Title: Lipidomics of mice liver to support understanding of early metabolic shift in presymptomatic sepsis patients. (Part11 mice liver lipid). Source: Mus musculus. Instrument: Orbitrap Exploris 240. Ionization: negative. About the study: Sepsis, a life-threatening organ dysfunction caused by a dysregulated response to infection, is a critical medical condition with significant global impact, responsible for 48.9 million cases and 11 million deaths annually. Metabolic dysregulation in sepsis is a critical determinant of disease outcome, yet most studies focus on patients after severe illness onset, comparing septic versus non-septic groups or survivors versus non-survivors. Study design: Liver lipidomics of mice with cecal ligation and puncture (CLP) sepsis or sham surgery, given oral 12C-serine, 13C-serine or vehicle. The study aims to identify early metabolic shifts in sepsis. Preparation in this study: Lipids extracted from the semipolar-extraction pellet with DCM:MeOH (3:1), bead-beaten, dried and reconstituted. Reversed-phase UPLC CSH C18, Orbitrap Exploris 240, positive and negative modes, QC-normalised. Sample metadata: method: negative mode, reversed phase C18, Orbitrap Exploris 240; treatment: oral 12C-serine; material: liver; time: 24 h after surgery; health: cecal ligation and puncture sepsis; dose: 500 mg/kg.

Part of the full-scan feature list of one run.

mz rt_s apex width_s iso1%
917.649 853 2.5e5 5 49
1057.635 853 2.3e5 5 76
985.636 853 2.1e5 5 49
876.680 853 1.9e5 5 61
944.664 853 1.6e5 5 47
1053.624 853 1.2e5 5 66
973.671 853 1.2e5 3 52
943.651 853 1.2e5 5 -
225.025 853 1.1e5 3 -
1080.637 853 9.9e4 4 -
203.074 853 9.9e4 5 -
1193.611 853 9.7e4 6 68
1041.657 853 9.3e4 3 36
1011.638 853 9.1e4 5 -
1199.627 853 8.7e4 5 48
1148.624 853 7.9e4 4 -
1002.623 853 7.5e4 5 52
1261.599 853 7.5e4 5 75
1433.319 853 7.5e4 3 117
1069.604 853 7.0e4 3 80
1001.615 853 6.9e4 4 -
1047.609 853 6.9e4 5 44
934.637 853 6.7e4 4 -
315.075 853 6.6e4 3 -
1208.260 854 9.4e4 11 -
1115.595 854 6.8e4 5 66
753.531 855 3.0e5 3 46
766.401 855 1.2e5 4 39
684.547 855 1.2e5 3 -
807.486 855 8.7e4 3 51
801.512 855 7.3e4 3 -
675.515 855 7.2e4 4 52
758.369 856 1.1e5 4 38
756.373 856 9.7e4 4 48
752.534 856 9.3e4 3 -
702.533 856 6.6e4 4 -
1257.287 858 3.5e5 3 112
680.620 858 7.9e4 4 -
576.863 861 1.8e5 18 -
212.911 861 1.1e5 38 -
